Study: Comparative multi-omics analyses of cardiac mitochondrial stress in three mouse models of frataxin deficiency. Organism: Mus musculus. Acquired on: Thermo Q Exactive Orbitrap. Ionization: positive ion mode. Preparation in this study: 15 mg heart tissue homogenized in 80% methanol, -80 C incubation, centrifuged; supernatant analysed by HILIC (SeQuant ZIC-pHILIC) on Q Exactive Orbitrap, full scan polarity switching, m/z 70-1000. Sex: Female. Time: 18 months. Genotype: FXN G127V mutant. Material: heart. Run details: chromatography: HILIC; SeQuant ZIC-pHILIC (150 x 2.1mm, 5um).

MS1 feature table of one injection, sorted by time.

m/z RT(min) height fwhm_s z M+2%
298.057 7.78 5.9e4 11 - -
314.034 7.78 4.7e4 7 - -
337.056 7.78 3.9e4 7 - -
245.090 7.78 3.8e4 9 - -
153.077 7.78 3.3e4 30 - -
348.096 7.78 3.2e4 11 - -
118.065 7.80 7.6e4 17 - -
229.139 7.80 6.7e4 22 - -
300.033 7.80 4.1e4 12 - -
194.022 7.82 8.5e4 13 - -
202.015 7.82 4.9e4 12 - -
223.996 7.82 4.1e4 14 - -
144.138 7.82 3.7e4 60 - -
204.134 7.84 3.1e5 16 1 -
180.102 7.84 1.4e5 32 - -
368.147 7.84 6.0e4 15 - -
262.069 7.84 5.6e4 12 - -
89.071 7.84 5.4e4 86 - -
194.085 7.84 5.1e4 68 - -
103.123 7.86 9.6e4 23 - -
254.031 7.86 6.5e4 16 - -
322.081 7.86 4.3e4 15 - -
342.017 7.86 4.2e4 27 - -
148.133 7.86 3.6e4 25 - -
135.028 7.86 3.4e4 11 - -
117.114 7.86 3.3e4 21 - -
188.128 7.88 2.4e5 17 - -
138.091 7.88 1.9e5 27 - -
158.165 7.88 1.5e5 57 - -
227.223 7.88 9.2e4 56 - -
172.119 7.88 5.9e4 51 - -
253.129 7.88 5.0e4 32 - -
155.118 7.88 4.3e4 92 - -
150.063 7.88 4.3e4 14 - -
189.123 7.88 3.7e4 15 - -
131.082 7.90 1.2e5 86 - -
230.140 7.90 1.0e5 63 - -
146.019 7.90 5.8e4 9 - -
150.091 7.90 4.3e4 48 - -
311.035 7.90 4.2e4 15 - -
